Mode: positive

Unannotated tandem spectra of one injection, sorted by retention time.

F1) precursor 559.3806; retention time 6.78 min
strong (>30%): 559.384
medium (5-30%): 232.130 526.844 556.351 556.856 557.341 557.399
weak (<5%): 89.060 125.130 177.115 177.132 195.115 335.128 526.333

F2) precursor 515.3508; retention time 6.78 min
strong (>30%): 515.354
weak (<5%): 153.090 155.107 231.088 265.001 286.215 361.244 369.934 417.243 492.298 494.514 497.787 512.838 513.357

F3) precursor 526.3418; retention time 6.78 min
strong (>30%): 526.339
medium (5-30%): 133.091 283.173 327.201 498.240 523.320 523.361
weak (<5%): 89.057 177.120 210.120 221.138 252.153 339.294 510.406

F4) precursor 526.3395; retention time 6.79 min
strong (>30%): 526.339
medium (5-30%): 133.081 265.163
weak (<5%): 89.055 144.077 177.111 210.115 219.119 237.004 316.298 509.402 523.330 523.829 524.330

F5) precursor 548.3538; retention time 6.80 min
strong (>30%): 548.352
medium (5-30%): 545.405 545.871 546.407
weak (<5%): 87.042 155.088 207.068 217.121 239.148 265.167 271.266 439.259 491.044 531.344

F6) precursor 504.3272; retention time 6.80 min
strong (>30%): 504.325
medium (5-30%): 89.059 133.084 501.380 502.385
weak (<5%): 177.113 178.118 183.209 221.145 232.128 240.158 243.151 314.150 501.838

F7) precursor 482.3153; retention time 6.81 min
strong (>30%): 482.315
medium (5-30%): 133.086 177.112 221.139 283.175 479.312 479.805
weak (<5%): 124.085 134.091 195.112 299.065 357.073 466.365 480.316

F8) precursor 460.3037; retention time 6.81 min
strong (>30%): 460.303
medium (5-30%): 89.060 133.082 169.196 177.112 203.079 223.061 281.019 327.236 374.199 420.441 457.341 457.795 458.332

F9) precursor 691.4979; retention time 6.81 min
strong (>30%): 691.490
medium (5-30%): 244.161 537.350 637.700 653.387 665.429 687.439 687.938 688.447 689.484
weak (<5%): 89.060 513.332 520.127 533.403

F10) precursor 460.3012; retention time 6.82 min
strong (>30%): 460.301
medium (5-30%): 223.072 299.059 457.347 458.342
weak (<5%): 89.058 124.081 133.088 210.117 225.048 226.045 259.185 396.235 418.226

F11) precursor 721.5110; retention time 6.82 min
strong (>30%): 721.504
weak (<5%): 81.071 151.073 257.252 295.165 325.213 377.812 393.822 479.737 481.267 487.833 600.552 701.377 719.429

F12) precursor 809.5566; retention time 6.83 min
strong (>30%): 809.562
medium (5-30%): 807.542
weak (<5%): 169.013 184.070 231.004 251.085 257.235 270.315 333.944 335.146 351.214 449.019 567.435 650.981

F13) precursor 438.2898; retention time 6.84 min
strong (>30%): 438.285
medium (5-30%): 151.090 159.101 176.935 177.116 206.132 207.176 209.142 251.193 275.174 418.231 435.283 435.783 436.336

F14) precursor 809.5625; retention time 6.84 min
strong (>30%): 809.561
medium (5-30%): 805.609
weak (<5%): 133.085 487.300 620.018 650.414 698.786 712.412 779.151 795.793 805.017 805.524 806.461 807.485

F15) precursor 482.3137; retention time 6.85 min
strong (>30%): 482.313
medium (5-30%): 210.118
weak (<5%): 89.057 133.088 177.114 243.154 283.160 297.086 337.164 449.304 474.530 479.301 479.811 480.321

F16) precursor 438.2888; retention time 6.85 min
strong (>30%): 438.290
medium (5-30%): 103.076 155.099 177.117
weak (<5%): 89.059 104.082 115.963 124.080 210.108 263.140 265.147 302.059 421.348 436.267

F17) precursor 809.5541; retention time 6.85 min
strong (>30%): 809.558
weak (<5%): 85.100 127.119 282.911 305.128 335.221 369.222 425.755 443.358 514.299 550.502 567.766 738.429 755.432

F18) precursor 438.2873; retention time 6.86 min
strong (>30%): 438.289
medium (5-30%): 89.058 435.278 435.777
weak (<5%): 116.964 133.083 134.087 166.094 174.136 337.657 402.298 414.300 422.352 436.137

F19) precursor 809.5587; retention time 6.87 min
strong (>30%): 809.557
weak (<5%): 119.048 151.054 171.067 323.176 372.125 504.830 540.327 614.331 695.961 805.322 805.611 806.549 807.544

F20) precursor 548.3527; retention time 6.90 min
strong (>30%): 545.400 548.351
medium (5-30%): 546.358 546.400
weak (<5%): 133.085 155.100 177.112 210.121 219.022 221.150 291.171 325.696 537.900 545.338

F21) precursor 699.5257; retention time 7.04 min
strong (>30%): 89.058 133.088 177.113 699.519
medium (5-30%): 99.116 125.134 127.146 283.263 284.276 285.277 329.305 353.227 503.305 696.461

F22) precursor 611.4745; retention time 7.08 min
strong (>30%): 89.059 133.087 177.113 415.259 611.476
medium (5-30%): 117.090 127.147 161.113 221.136 241.256 265.165 285.278 286.287 329.305

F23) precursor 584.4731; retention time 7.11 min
strong (>30%): 567.446 584.476
medium (5-30%): 85.096 89.059 133.083 177.112 265.153 285.277 329.307 371.233 494.199 568.452 581.385 581.916

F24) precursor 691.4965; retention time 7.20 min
strong (>30%): 691.495
weak (<5%): 233.084 377.224 387.303 389.181 393.975 526.932 538.252 556.845 561.479 634.465 641.055 669.225 689.125

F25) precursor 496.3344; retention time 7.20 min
strong (>30%): 89.060 123.119 131.086 133.086 147.938 177.113 184.076 254.064 272.918 283.173 307.144 454.284 467.816 479.395

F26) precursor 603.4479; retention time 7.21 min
strong (>30%): 603.443
weak (<5%): 80.949 83.085 169.205 254.140 268.202 315.177 337.750 476.204 527.778 588.401 595.417 600.419 601.430

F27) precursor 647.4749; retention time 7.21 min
strong (>30%): 647.470
weak (<5%): 133.081 153.092 219.919 331.170 379.332 389.266 467.834 521.299 542.327 568.846 584.351 644.438 645.435

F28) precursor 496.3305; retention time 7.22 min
strong (>30%): 496.333
medium (5-30%): 86.103 177.117 232.946 233.061 241.047 262.123 286.208 289.286 363.217 480.383 493.314
weak (<5%): 299.109 457.325

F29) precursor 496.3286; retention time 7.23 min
strong (>30%): 496.331
medium (5-30%): 87.081 89.057 133.087 147.104 419.378 494.665
weak (<5%): 97.101 104.097 137.130 285.290 369.209 373.343 475.285

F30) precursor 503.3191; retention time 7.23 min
strong (>30%): 501.376
medium (5-30%): 89.059 499.441
weak (<5%): 85.101 155.102 198.112 207.033 209.034 229.077 460.284 463.317 474.814 487.334 491.348

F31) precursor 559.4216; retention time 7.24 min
strong (>30%): 559.418
weak (<5%): 85.089 88.049 117.049 190.117 199.120 206.790 278.139 279.131 503.316 556.543 557.397 557.836 557.877

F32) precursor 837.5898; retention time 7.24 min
strong (>30%): 837.592
weak (<5%): 169.084 177.106 205.054 266.222 281.143 299.243 326.274 530.320 695.128 779.540 833.649 834.522 834.632

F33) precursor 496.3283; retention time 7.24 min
strong (>30%): 496.329
medium (5-30%): 90.057 134.093 151.088 152.077 161.126 229.245 230.158 336.065 348.232 433.065 467.814 475.367 494.360

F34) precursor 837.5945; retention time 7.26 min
strong (>30%): 837.589
weak (<5%): 139.109 145.091 184.076 200.861 217.196 301.138 308.267 478.330 481.256 549.331 686.998 834.552 835.558

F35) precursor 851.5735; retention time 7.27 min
strong (>30%): 851.577
medium (5-30%): 127.046 389.220 436.147 455.713 847.692 848.666
weak (<5%): 259.243 427.799 670.456 764.785 795.499 821.753 848.594

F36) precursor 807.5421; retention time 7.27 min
strong (>30%): 807.543
medium (5-30%): 551.295 805.589
weak (<5%): 184.075 308.996 363.176 535.354 552.297 601.392 722.449 749.067 750.721 802.168 805.533

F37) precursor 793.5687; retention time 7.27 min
strong (>30%): 793.563
medium (5-30%): 790.486 790.550 791.447 791.532
weak (<5%): 113.095 159.118 175.994 273.228 478.799 483.293 599.470 790.950 791.598

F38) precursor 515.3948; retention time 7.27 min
strong (>30%): 515.394
weak (<5%): 99.113 113.119 183.209 199.096 221.186 234.045 284.834 293.217 325.120 341.692 371.270 381.215 405.237

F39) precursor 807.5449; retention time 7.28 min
strong (>30%): 807.546
weak (<5%): 168.122 184.076 185.077 189.167 265.252 290.883 381.196 395.375 647.428 749.056 765.660 803.516 805.562

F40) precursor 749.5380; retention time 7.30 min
strong (>30%): 749.541
medium (5-30%): 745.512 745.981 746.488 747.506
weak (<5%): 193.026 248.241 360.190 623.186 631.430 710.411 716.531 717.435 718.918

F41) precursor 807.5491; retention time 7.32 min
strong (>30%): 807.548
medium (5-30%): 299.263 691.473 803.551 805.531
weak (<5%): 159.102 184.072 267.142 274.968 285.281 408.985 703.032 731.494 754.584

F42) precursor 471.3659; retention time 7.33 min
strong (>30%): 471.363
medium (5-30%): 85.102 89.062 123.117 133.085 232.048 315.232 327.306 354.024 356.273 435.138 469.323
weak (<5%): 109.098 266.910

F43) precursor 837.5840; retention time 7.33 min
strong (>30%): 837.590
medium (5-30%): 835.568
weak (<5%): 159.117 203.033 255.238 256.115 483.381 556.182 633.400 651.556 740.937 818.597 833.546 833.649

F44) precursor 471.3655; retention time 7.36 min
strong (>30%): 471.367
medium (5-30%): 469.322
weak (<5%): 166.090 185.098 237.112 307.090 307.252 342.065 371.251 403.276 404.245 406.295 423.366 436.305

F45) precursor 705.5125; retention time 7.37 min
strong (>30%): 705.513
medium (5-30%): 311.292 703.420 703.499
weak (<5%): 133.084 215.142 319.165 331.190 365.337 673.182 676.401 697.417 701.944 702.956

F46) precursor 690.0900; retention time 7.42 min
strong (>30%): 210.117 311.299 312.309 686.960 687.465 690.091
medium (5-30%): 184.073 235.143 356.168 426.108 464.210 507.281 589.380 686.456

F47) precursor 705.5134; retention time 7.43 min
strong (>30%): 705.516
medium (5-30%): 702.474 703.490 703.767
weak (<5%): 276.146 548.884 639.692 644.017 646.066 661.017 671.972 696.384 701.488 702.920

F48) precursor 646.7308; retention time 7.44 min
strong (>30%): 311.298 646.732
medium (5-30%): 89.061 133.084 177.110 365.258 624.399 625.460 638.738 642.931 643.935 644.020 644.424 644.741

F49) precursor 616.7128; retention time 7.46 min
strong (>30%): 616.710
medium (5-30%): 243.946 245.939 247.933 267.951 289.941 311.292 393.967 477.986 540.005 558.012 613.399 613.897 614.405

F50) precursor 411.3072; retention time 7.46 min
strong (>30%): 411.309
medium (5-30%): 158.968 159.114 177.025 187.149 219.081 255.203 355.106 409.204 409.239 409.270
weak (<5%): 189.157 394.275

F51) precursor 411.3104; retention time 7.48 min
strong (>30%): 411.309
medium (5-30%): 161.009 167.996 168.104 196.069 313.191 328.141 350.312 389.080 396.321 408.769 409.218 409.334

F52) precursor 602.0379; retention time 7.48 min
strong (>30%): 602.032
medium (5-30%): 177.114 311.293 312.305 598.913 599.416
weak (<5%): 124.084 133.085 144.074 199.125 210.120 329.680 387.793 529.332

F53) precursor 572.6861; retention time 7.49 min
strong (>30%): 311.301 569.378 569.875 572.685
medium (5-30%): 80.056 205.158 251.088 254.144 275.270 290.157 565.378 569.414 569.529 570.374

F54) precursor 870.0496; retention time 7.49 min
strong (>30%): 870.049
medium (5-30%): 170.874 230.160 305.163 309.195 311.295 312.300 500.362 865.621 866.627 867.190 867.572 868.060
weak (<5%): 387.270

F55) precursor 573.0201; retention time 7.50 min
strong (>30%): 311.295 573.018
medium (5-30%): 102.072 146.092 188.079 252.167 312.292 365.253 405.213 427.754 569.399 569.870 570.399 571.389

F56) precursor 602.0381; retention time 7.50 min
strong (>30%): 602.035
medium (5-30%): 168.102 311.295 598.901 599.400 599.933 600.365
weak (<5%): 89.063 166.089 279.190 431.295 443.332 518.016 600.021

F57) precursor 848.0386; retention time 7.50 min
strong (>30%): 311.292 848.033
medium (5-30%): 133.086 175.090 312.295 339.296 367.261 678.187 844.516 845.552 846.037
weak (<5%): 496.264 547.373 617.040

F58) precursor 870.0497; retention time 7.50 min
strong (>30%): 870.046
medium (5-30%): 248.162 265.160 311.304 613.044 695.343 826.053 837.035 837.509 849.595 866.642 867.073 867.588 868.065

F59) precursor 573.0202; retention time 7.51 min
strong (>30%): 573.019
medium (5-30%): 89.060 133.088 311.294 569.885 570.415 571.414
weak (<5%): 177.115 254.139 267.262 512.807 569.379 569.406 571.031

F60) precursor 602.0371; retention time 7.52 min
strong (>30%): 311.293 602.036
medium (5-30%): 148.036 221.141 273.209 280.197 301.024 312.302 353.896 547.492 598.393 598.898 599.402 600.384

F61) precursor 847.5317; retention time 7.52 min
strong (>30%): 847.531
medium (5-30%): 133.085 177.112 239.153 311.292 312.301 481.283 575.294 649.410 801.435 845.073 845.552
weak (<5%): 471.301 500.369

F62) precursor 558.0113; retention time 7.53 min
strong (>30%): 558.012
medium (5-30%): 311.292 554.871 555.382
weak (<5%): 89.059 133.087 155.100 166.091 210.117 312.295 313.282 323.852 545.844 555.997

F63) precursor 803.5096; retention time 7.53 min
strong (>30%): 803.508
medium (5-30%): 89.063 311.297 312.306 801.042 801.510
weak (<5%): 184.087 311.684 353.225 507.278 603.047 751.608 793.538 801.229

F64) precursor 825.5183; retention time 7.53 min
strong (>30%): 311.294 825.519
medium (5-30%): 594.689 600.728 821.544 822.582 823.035 823.539
weak (<5%): 89.058 133.085 353.961 515.028 821.609 822.969

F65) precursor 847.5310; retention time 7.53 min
strong (>30%): 847.533
medium (5-30%): 310.197 311.294 312.293 376.207 421.241 845.039
weak (<5%): 79.053 204.134 244.111 376.280 391.222 513.235 814.538

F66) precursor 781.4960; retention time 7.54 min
strong (>30%): 311.296 781.492
medium (5-30%): 312.299 777.552 779.016 779.513
weak (<5%): 133.088 178.126 263.152 287.183 323.236 343.750 778.530 778.600

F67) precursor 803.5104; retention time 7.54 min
strong (>30%): 803.504
medium (5-30%): 311.293 312.291 799.512 799.552 801.025 801.510 801.553
weak (<5%): 184.076 228.065 399.369 593.321 638.458 664.168

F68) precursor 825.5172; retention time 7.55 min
strong (>30%): 311.299 825.519
medium (5-30%): 85.100 102.067 133.082 243.155 313.300 759.971 781.487 821.564 823.025 823.563
weak (<5%): 705.670 822.537

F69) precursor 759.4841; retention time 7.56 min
strong (>30%): 311.295 759.478
medium (5-30%): 313.300 756.986 757.502
weak (<5%): 89.061 125.130 133.084 183.102 197.070 221.141 243.152 309.177 312.297

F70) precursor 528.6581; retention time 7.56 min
strong (>30%): 311.297 525.855 528.658
medium (5-30%): 105.095 179.073 232.131 312.299 315.271 414.265 473.162 488.406 503.334 525.384 526.362

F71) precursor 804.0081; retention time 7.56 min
strong (>30%): 804.007
medium (5-30%): 241.033 311.294 529.316 665.398 801.038 801.521 802.030
weak (<5%): 169.198 188.103 285.124 327.150 771.010 800.575

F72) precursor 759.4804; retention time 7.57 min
strong (>30%): 759.478
medium (5-30%): 311.292 757.004 757.492
weak (<5%): 145.082 175.101 221.139 312.295 505.409 529.322 576.532 671.468 716.497 757.979

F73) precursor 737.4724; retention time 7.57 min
strong (>30%): 737.466
medium (5-30%): 133.082 177.113 311.299 312.298 733.540 734.501 734.544 734.989
weak (<5%): 111.077 219.121 647.132 654.989 735.494

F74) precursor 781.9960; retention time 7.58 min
strong (>30%): 781.992
medium (5-30%): 311.298 778.576 779.526
weak (<5%): 87.045 102.068 134.085 301.181 508.140 566.941 700.506 778.513 779.592 779.993

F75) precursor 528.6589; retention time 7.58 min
strong (>30%): 89.061 525.350 525.855 526.355 526.383 528.661
medium (5-30%): 144.075 145.049 175.098 205.139 210.122 423.802 493.326 526.984

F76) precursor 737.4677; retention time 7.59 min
strong (>30%): 737.467
medium (5-30%): 89.061 155.100 311.296 312.294 733.539 734.986 735.489
weak (<5%): 267.267 313.300 637.656 734.510 734.552 735.288

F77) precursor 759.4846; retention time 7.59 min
strong (>30%): 759.474
medium (5-30%): 311.294 756.989 757.504
weak (<5%): 89.063 208.128 251.130 284.173 288.687 312.298 636.948 748.474 756.451 757.889

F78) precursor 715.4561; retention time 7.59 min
strong (>30%): 715.454
medium (5-30%): 177.113 311.295 312.299 713.482
weak (<5%): 133.085 134.088 173.099 309.277 342.192 486.318 583.389 655.431 673.017

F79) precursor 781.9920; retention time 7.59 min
strong (>30%): 781.996
medium (5-30%): 102.061 133.086 311.291 715.450 715.968
weak (<5%): 231.108 311.335 405.319 586.154 624.365 693.948 779.522 780.010

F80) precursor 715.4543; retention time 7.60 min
strong (>30%): 715.454
medium (5-30%): 311.294 312.291 712.973 713.480
weak (<5%): 88.051 141.063 144.078 158.988 177.113 221.137 310.752 545.339 712.438

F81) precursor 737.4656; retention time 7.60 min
strong (>30%): 737.463
medium (5-30%): 311.301 734.530 735.479
weak (<5%): 97.106 133.089 144.079 175.093 267.283 312.292 329.321 529.340 619.385 734.986

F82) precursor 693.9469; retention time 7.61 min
strong (>30%): 693.941
medium (5-30%): 144.076 311.296 690.954 691.467 691.965
weak (<5%): 89.056 327.180 333.190 337.880 410.071 562.873 682.420 686.461

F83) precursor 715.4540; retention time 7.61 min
strong (>30%): 715.451
medium (5-30%): 311.294 312.295 397.235 712.974 713.477
weak (<5%): 133.088 168.109 177.108 221.140 266.168 333.195 409.318 713.386

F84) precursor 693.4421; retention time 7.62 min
strong (>30%): 693.440
medium (5-30%): 311.291 312.321 690.465
weak (<5%): 144.071 177.108 265.145 278.107 302.954 447.273 519.422 690.107 690.513 691.479

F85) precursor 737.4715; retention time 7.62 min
strong (>30%): 737.468
medium (5-30%): 311.295 726.488 734.553 734.997 735.515
weak (<5%): 226.091 241.156 309.284 312.317 580.967 703.516 719.498 735.967

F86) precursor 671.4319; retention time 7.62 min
strong (>30%): 311.296 312.299 668.940 669.446
medium (5-30%): 98.112 133.080 134.088 166.096 182.193 196.998 311.331 313.027 313.300 646.879

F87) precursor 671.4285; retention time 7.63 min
strong (>30%): 671.428
medium (5-30%): 311.294 312.303 668.971
weak (<5%): 87.045 209.080 254.143 265.166 333.206 614.405 640.098 668.413 669.441 669.487

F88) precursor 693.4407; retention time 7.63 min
strong (>30%): 693.439
medium (5-30%): 311.299 690.965 691.463
weak (<5%): 89.058 124.080 133.096 266.158 312.293 409.355 576.324 636.414 682.451 690.453

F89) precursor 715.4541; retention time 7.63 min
strong (>30%): 715.455
medium (5-30%): 133.082 311.298 712.980
weak (<5%): 87.080 166.087 232.134 301.107 301.162 312.295 389.188 521.286 655.428 712.479

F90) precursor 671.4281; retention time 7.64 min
strong (>30%): 671.430
medium (5-30%): 311.296 668.947 669.464
weak (<5%): 85.099 175.096 184.096 312.297 413.251 623.286 630.187 643.439 651.430 668.488

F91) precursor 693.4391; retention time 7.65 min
strong (>30%): 311.295 693.441
medium (5-30%): 133.088 177.116 312.302 352.175 379.074 546.331 583.345 690.962 691.466
weak (<5%): 89.056 443.384 523.376
